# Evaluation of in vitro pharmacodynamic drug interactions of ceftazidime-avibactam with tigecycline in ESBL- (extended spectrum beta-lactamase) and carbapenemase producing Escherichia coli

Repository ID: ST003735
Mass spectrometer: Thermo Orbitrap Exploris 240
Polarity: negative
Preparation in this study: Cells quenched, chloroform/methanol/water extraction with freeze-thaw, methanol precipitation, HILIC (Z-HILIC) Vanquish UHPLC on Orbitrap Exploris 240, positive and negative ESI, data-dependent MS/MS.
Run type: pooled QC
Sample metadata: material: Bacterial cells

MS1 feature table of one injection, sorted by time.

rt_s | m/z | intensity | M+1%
892 | 155.0020 | 7.1e5 | -
892 | 156.9911 | 3.6e5 | -
893 | 61.0182 | 2.0e6 | -
893 | 314.9307 | 7.9e4 | -
893 | 146.9661 | 7.2e5 | -
894 | 179.0384 | 1.6e5 | -
895 | 89.0245 | 3.6e5 | -
896 | 141.0171 | 1.9e6 | -
896 | 146.9662 | 7.6e5 | -
896 | 155.0020 | 7.0e5 | -
897 | 83.0252 | 4.1e5 | -
898 | 155.0020 | 7.0e5 | -
898 | 179.0384 | 1.5e5 | -
901 | 73.0296 | 4.9e5 | -
902 | 355.9786 | 8.2e4 | 23
903 | 141.0171 | 1.9e6 | -
903 | 155.0019 | 7.6e5 | -
903 | 763.6963 | 1.9e5 | 74
905 | 116.9287 | 4.6e5 | -
905 | 65.0146 | 2.2e5 | -
906 | 91.0303 | 8.2e4 | -
906 | 66.2413 | 7.1e4 | -
907 | 61.0183 | 2.0e6 | -
907 | 106.0412 | 1.3e5 | -
907 | 66.1855 | 2.8e5 | -
908 | 156.9910 | 3.6e5 | -
908 | 222.9682 | 7.4e4 | -
909 | 155.0019 | 7.7e5 | -
909 | 134.8948 | 5.0e5 | -
909 | 617.6454 | 3.3e5 | 50
909 | 306.0767 | 1.5e5 | 12
909 | 633.6191 | 9.5e4 | 48
910 | 614.6410 | 4.9e5 | 52
910 | 625.6322 | 2.9e5 | 53
910 | 66.2413 | 1.6e5 | -
910 | 136.8918 | 1.6e5 | -
910 | 133.9919 | 1.1e5 | -
910 | 644.6099 | 9.3e4 | 52
910 | 236.9881 | 7.1e4 | -
910 | 606.6546 | 9.1e5 | 46
910 | 134.8951 | 4.5e5 | -
910 | 205.0355 | 3.9e5 | 5
910 | 66.1855 | 3.8e5 | -
910 | 191.0199 | 3.7e5 | 10
910 | 628.6362 | 1.3e5 | 52
910 | 158.9393 | 1.1e5 | -
910 | 356.1721 | 7.1e4 | 22
911 | 61.0181 | 2.1e6 | -
911 | 636.6231 | 1.7e5 | 47
912 | 855.7134 | 7.6e4 | 61
913 | 844.7226 | 5.3e5 | 61
913 | 83.0252 | 4.8e5 | -
913 | 179.0383 | 1.6e5 | -
913 | 106.0412 | 1.4e5 | -
914 | 61.0182 | 2.0e6 | -
914 | 155.0020 | 7.5e5 | -
915 | 61.0183 | 1.9e6 | -
915 | 763.6966 | 1.1e5 | 65
917 | 141.0171 | 1.8e6 | -
918 | 146.9662 | 5.4e5 | -
918 | 156.9911 | 3.5e5 | -
920 | 83.0252 | 4.2e5 | -
922 | 61.0182 | 2.0e6 | -
922 | 141.0171 | 1.8e6 | -
922 | 156.9911 | 3.5e5 | -
925 | 155.0020 | 7.1e5 | -
926 | 61.0182 | 2.0e6 | -
926 | 860.2204 | 1.7e5 | 75
927 | 164.8957 | 7.3e4 | -
927 | 155.0020 | 7.6e5 | -
927 | 83.0252 | 4.4e5 | -
927 | 242.8730 | 8.6e4 | -
928 | 438.5847 | 6.9e5 | 31
928 | 240.8711 | 2.1e5 | -
928 | 238.8704 | 1.5e5 | -
928 | 234.8724 | 1.3e5 | -
929 | 162.8937 | 1.8e5 | -
929 | 237.8715 | 1.7e5 | -
929 | 61.0183 | 1.9e6 | -
929 | 160.8930 | 1.1e5 | -
929 | 159.8941 | 1.1e5 | -
929 | 156.8951 | 9.8e4 | -
930 | 239.8718 | 8.7e4 | -
930 | 236.8707 | 8.3e4 | -
931 | 560.1453 | 9.8e4 | 48
934 | 141.0171 | 1.8e6 | -
935 | 155.0020 | 7.4e5 | -
935 | 481.9778 | 1.4e5 | -
937 | 141.0171 | 1.9e6 | -
939 | 61.9878 | 1.9e5 | -
939 | 829.2258 | 8.0e4 | 53
940 | 83.0252 | 4.3e5 | -
940 | 432.5591 | 2.0e5 | -
940 | 106.0412 | 8.2e4 | -
941 | 156.9911 | 3.8e5 | -
942 | 61.0183 | 1.8e6 | -
943 | 156.9911 | 3.5e5 | -
944 | 278.0007 | 2.5e5 | -
944 | 355.9786 | 1.1e5 | -
945 | 141.0171 | 1.8e6 | -
945 | 133.0144 | 1.3e6 | -
946 | 61.0182 | 1.9e6 | -
946 | 524.6267 | 2.3e5 | 50
946 | 840.6980 | 9.6e4 | 71
947 | 614.1475 | 9.3e4 | 63
947 | 247.9902 | 8.6e4 | -
947 | 222.9682 | 7.7e4 | -
948 | 155.0020 | 7.9e5 | -
948 | 165.0195 | 3.9e5 | -
948 | 133.0144 | 1.5e6 | -
949 | 220.9712 | 1.9e5 | -
949 | 205.0356 | 1.9e5 | 10
949 | 191.0200 | 1.8e5 | 7
950 | 668.1652 | 5.3e5 | 79
950 | 61.0182 | 1.9e6 | -
951 | 141.0172 | 1.7e6 | -
951 | 83.0252 | 4.2e5 | -
952 | 155.0020 | 7.5e5 | -
954 | 61.0182 | 1.9e6 | -
954 | 60.0197 | 7.9e4 | -
954 | 657.8335 | 7.5e4 | 21
955 | 141.0171 | 1.8e6 | -
958 | 89.0245 | 4.1e5 | -
958 | 179.0384 | 1.6e5 | -
959 | 141.0171 | 1.9e6 | -
959 | 83.0252 | 4.3e5 | -
960 | 155.0019 | 7.5e5 | -
960 | 355.9785 | 1.2e5 | -
960 | 521.9837 | 8.8e4 | -
963 | 83.0252 | 4.7e5 | -
964 | 363.6112 | 7.0e4 | 45
965 | 155.0020 | 7.7e5 | -
968 | 116.9287 | 4.7e5 | -
968 | 83.0252 | 4.6e5 | -
969 | 61.9891 | 1.3e5 | -
969 | 719.4997 | 1.2e5 | 18
970 | 719.8339 | 7.6e4 | 83
970 | 141.0171 | 1.6e6 | -
971 | 61.0182 | 1.9e6 | -
971 | 252.9788 | 1.7e5 | -
971 | 328.9593 | 8.5e4 | -
972 | 250.9818 | 4.4e5 | -
972 | 121.0297 | 1.3e5 | -
972 | 133.0144 | 1.5e6 | -
972 | 210.9318 | 3.5e5 | -
973 | 61.0182 | 1.9e6 | -
973 | 338.9892 | 1.0e5 | -
975 | 83.0251 | 4.2e5 | -
976 | 133.0144 | 1.5e6 | -
977 | 116.9287 | 5.2e5 | -
978 | 96.9698 | 2.2e5 | -
978 | 288.9092 | 1.7e5 | -
979 | 286.9122 | 4.3e5 | -
979 | 179.0383 | 1.6e5 | -
980 | 116.9287 | 5.0e5 | -
980 | 535.0847 | 2.2e5 | 39
982 | 61.0182 | 1.8e6 | -
982 | 172.9581 | 7.0e5 | -
982 | 209.9344 | 8.7e4 | -
982 | 65.0146 | 1.9e5 | -
983 | 83.0251 | 4.5e5 | -
985 | 208.9348 | 8.5e5 | -
985 | 116.9287 | 5.7e5 | -
985 | 73.0296 | 4.4e5 | -
986 | 83.0252 | 4.7e5 | -
986 | 65.0146 | 2.1e5 | -
986 | 106.0412 | 2.1e5 | -
986 | 91.0303 | 1.1e5 | -
987 | 141.0171 | 1.4e6 | -
987 | 73.0296 | 4.6e5 | -
988 | 83.0252 | 4.1e5 | -
989 | 155.0019 | 8.7e5 | -
991 | 61.0182 | 2.0e6 | -
992 | 173.9578 | 7.5e4 | -
994 | 116.9287 | 6.3e5 | -
994 | 313.9313 | 4.1e5 | -
995 | 273.8833 | 1.3e5 | -
996 | 61.0182 | 1.9e6 | -
996 | 116.9287 | 6.5e5 | -
998 | 179.0384 | 1.6e5 | -
999 | 272.8834 | 5.9e5 | -
999 | 350.8611 | 1.0e5 | -
999 | 391.9090 | 8.8e4 | -
1000 | 83.0252 | 5.0e5 | -
1000 | 106.0412 | 2.2e5 | -
1002 | 155.0019 | 9.0e5 | -
1002 | 156.9913 | 2.4e5 | -
1004 | 83.0252 | 4.1e5 | -
1005 | 133.0144 | 9.2e5 | -
1009 | 116.9287 | 6.6e5 | -
1009 | 156.9911 | 3.0e5 | -
1009 | 314.9307 | 1.4e5 | 9
1010 | 61.0182 | 2.0e6 | -
1011 | 83.0252 | 5.2e5 | -
1011 | 106.0412 | 2.0e5 | -
1011 | 91.0303 | 1.0e5 | -
1011 | 65.0146 | 2.2e5 | -
1014 | 61.0182 | 1.9e6 | -
1016 | 155.0020 | 8.9e5 | -
1016 | 83.0252 | 4.1e5 | -
